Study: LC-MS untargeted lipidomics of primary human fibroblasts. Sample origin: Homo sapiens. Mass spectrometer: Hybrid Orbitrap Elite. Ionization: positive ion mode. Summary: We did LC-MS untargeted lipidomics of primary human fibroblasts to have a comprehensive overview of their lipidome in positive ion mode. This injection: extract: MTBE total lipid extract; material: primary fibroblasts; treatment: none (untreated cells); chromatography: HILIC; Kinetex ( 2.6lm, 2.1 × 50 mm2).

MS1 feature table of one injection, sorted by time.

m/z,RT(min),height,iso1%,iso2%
685.202,6.69,6.3e3,-,-
636.592,6.69,4.8e3,-,-
526.431,6.69,4.8e3,-,-
472.363,6.69,4.2e3,-,-
284.961,6.70,9.0e3,-,-
387.058,6.70,8.1e3,-,-
209.139,6.70,5.5e3,-,-
286.238,6.70,5.2e3,-,-
332.280,6.70,4.9e3,-,-
244.191,6.70,4.3e3,-,-
314.916,6.70,4.1e3,-,-
377.232,6.70,3.5e3,-,-
369.125,6.71,5.9e3,-,-
212.118,6.71,5.7e3,-,-
386.326,6.71,5.5e3,-,-
295.227,6.71,4.9e3,-,-
283.175,6.71,4.5e3,-,-
401.382,6.71,3.3e3,-,-
262.074,6.73,4.2e3,-,-
229.143,6.73,4.0e3,-,-
400.097,6.73,4.0e3,-,-
230.175,6.73,2.5e3,-,-
356.191,6.74,6.1e3,-,-
470.347,6.74,5.9e3,-,-
363.172,6.74,5.4e3,-,-
244.206,6.75,4.9e3,-,-
267.196,6.75,4.8e3,-,-
210.170,6.75,4.3e3,-,-
256.176,6.75,3.8e3,-,-
231.159,6.75,3.7e3,-,-
220.206,6.77,6.4e3,-,-
338.217,6.77,6.2e3,-,-
760.219,6.77,5.8e3,-,-
452.394,6.77,5.6e3,-,-
252.181,6.77,5.0e3,-,-
210.185,6.78,6.5e3,-,-
600.468,6.78,6.0e3,-,-
324.275,6.78,5.0e3,-,-
612.181,6.78,4.8e3,-,-
281.196,6.78,4.5e3,-,-
286.921,6.78,4.1e3,-,-
328.197,6.78,3.9e3,-,-
276.269,6.78,3.8e3,-,-
432.280,6.80,5.8e3,-,-
289.085,6.80,5.8e3,-,-
297.243,6.80,5.5e3,-,-
249.170,6.80,5.4e3,-,-
357.264,6.80,4.6e3,-,-
599.379,6.81,6.9e3,-,-
222.113,6.81,3.2e3,-,-
280.264,6.82,5.3e3,-,-
218.071,6.82,4.2e3,-,-
331.168,6.82,3.5e3,-,-
313.882,6.82,3.2e3,-,-
1146.340,6.84,4.9e3,-,-
385.306,6.84,4.8e3,-,-
212.118,6.84,3.9e3,-,-
315.178,6.85,9.3e3,-,-
407.055,6.85,8.6e3,-,-
261.131,6.85,6.6e3,-,-
431.261,6.85,4.5e3,-,-
286.958,6.86,9.2e3,-,-
277.910,6.86,4.3e3,-,-
354.285,6.88,7.0e3,-,-
227.164,6.88,4.4e3,-,-
293.196,6.89,9.5e3,-,-
363.253,6.89,5.0e3,-,-
556.384,6.89,4.8e3,-,-
235.154,6.91,6.8e3,-,-
332.212,6.91,6.3e3,-,-
223.988,6.91,5.9e3,-,-
224.186,6.91,5.8e3,-,-
237.185,6.91,5.7e3,-,-
367.269,6.91,5.0e3,-,-
270.279,6.91,4.8e3,-,-
238.201,6.91,4.2e3,-,-
409.248,6.92,7.4e3,-,-
540.389,6.92,5.4e3,-,-
244.191,6.92,4.9e3,-,-
344.228,6.92,4.3e3,-,-
402.285,6.92,4.2e3,-,-
314.269,6.92,4.2e3,-,-
630.420,6.92,3.8e3,-,-
221.074,6.93,8.1e3,-,-
388.306,6.93,6.6e3,-,-
253.131,6.93,5.4e3,-,-
526.373,6.93,4.3e3,-,-
281.196,6.93,3.4e3,-,-
611.183,6.95,7.6e3,-,-
356.191,6.95,7.2e3,-,-
793.608,6.95,6.3e3,-,-
269.211,6.95,5.2e3,-,-
409.291,6.95,4.9e3,-,-
211.133,6.95,3.7e3,-,-
259.152,6.96,8.8e3,-,-
272.186,6.96,7.1e3,-,-
1020.988,6.96,6.5e3,63,-
452.394,6.96,6.4e3,-,-
399.322,6.96,5.0e3,-,-
296.171,6.96,4.4e3,-,-
723.513,6.97,9.5e3,-,-
310.230,6.97,6.5e3,-,-
248.237,6.97,5.7e3,-,-
335.279,6.97,5.7e3,-,-
908.256,6.97,5.0e3,-,-
595.588,6.97,4.6e3,-,-
281.211,6.97,3.9e3,-,-
421.346,6.99,6.7e3,-,-
313.237,6.99,6.7e3,-,-
337.212,6.99,6.6e3,-,-
324.274,6.99,6.0e3,-,-
442.389,6.99,5.6e3,-,-
612.181,6.99,5.4e3,-,-
428.373,6.99,5.4e3,-,-
413.362,6.99,4.4e3,-,-
570.436,6.99,3.6e3,-,-
359.204,7.00,1.2e4,-,-
324.238,7.00,8.2e3,-,-
420.319,7.00,8.1e3,-,-
792.605,7.00,7.0e3,-,-
554.405,7.00,6.1e3,-,-
242.071,7.00,6.0e3,-,-
245.083,7.00,4.9e3,-,-
363.172,7.00,4.9e3,-,-
512.358,7.00,4.8e3,-,-
331.168,7.00,4.5e3,-,-
367.280,7.00,4.1e3,-,-
1503.265,7.00,3.8e3,-,-
286.238,7.02,6.4e3,-,-
249.170,7.02,5.9e3,-,-
310.259,7.02,5.1e3,-,-
442.400,7.02,4.9e3,-,-
368.243,7.02,4.8e3,-,-
346.154,7.02,4.5e3,-,-
262.144,7.02,4.4e3,-,-
451.099,7.02,3.9e3,-,-
374.223,7.02,3.8e3,-,-
513.838,7.02,3.8e3,-,-
329.193,7.03,5.9e3,-,-
223.154,7.04,7.9e3,-,-
304.176,7.04,5.9e3,-,-
402.094,7.04,5.8e3,-,-
478.352,7.04,5.8e3,-,-
479.392,7.04,5.3e3,-,-
386.290,7.04,4.8e3,-,-
220.206,7.04,3.9e3,-,-
330.264,7.06,6.9e3,-,-
304.300,7.06,5.2e3,-,-
751.561,7.07,5.1e3,-,-
610.624,7.07,4.7e3,-,-
425.364,7.07,3.4e3,-,-
252.189,7.08,8.5e3,-,-
408.368,7.08,7.4e3,-,-
341.159,7.08,7.1e3,-,-
707.491,7.08,6.3e3,-,-
270.208,7.08,6.3e3,-,-
444.244,7.08,5.0e3,-,-
528.353,7.08,4.6e3,-,-
482.405,7.10,8.9e3,-,-
484.384,7.10,6.3e3,-,-
210.185,7.10,4.9e3,-,-
476.321,7.10,3.8e3,-,-
378.358,7.11,5.8e3,-,-
340.212,7.13,5.4e3,-,-
613.551,7.13,4.9e3,-,-
323.258,7.13,4.4e3,-,-
539.405,7.13,4.4e3,-,-
568.420,7.13,4.3e3,-,-
355.283,7.13,3.8e3,-,-
385.295,7.13,2.4e3,-,-
511.373,7.14,7.6e3,-,-
400.378,7.14,6.9e3,-,-
530.368,7.14,6.5e3,-,-
834.237,7.14,6.1e3,-,-
710.518,7.14,5.8e3,-,-
205.086,7.14,5.0e3,-,-
285.206,7.14,4.0e3,-,-
682.487,7.14,3.9e3,-,-
206.243,7.15,1.0e4,-,-
380.337,7.15,9.8e3,-,-
328.197,7.15,6.2e3,-,-
427.316,7.15,5.4e3,-,-
223.154,7.15,5.3e3,-,-
367.280,7.15,5.3e3,-,-
242.071,7.15,4.9e3,-,-
382.280,7.15,4.5e3,-,-
282.228,7.15,4.5e3,-,-
224.186,7.15,4.2e3,-,-
202.145,7.15,4.0e3,-,-
281.196,7.15,3.8e3,-,-
363.252,7.15,3.6e3,-,-
848.770,7.15,2.8e3,-,-
347.183,7.17,9.1e3,-,-
261.096,7.17,7.7e3,-,-
442.400,7.17,6.1e3,-,-
456.332,7.17,5.7e3,-,-
333.167,7.17,5.3e3,-,-
338.217,7.17,5.1e3,-,-
424.363,7.18,1.2e4,-,-
498.415,7.18,6.1e3,-,-
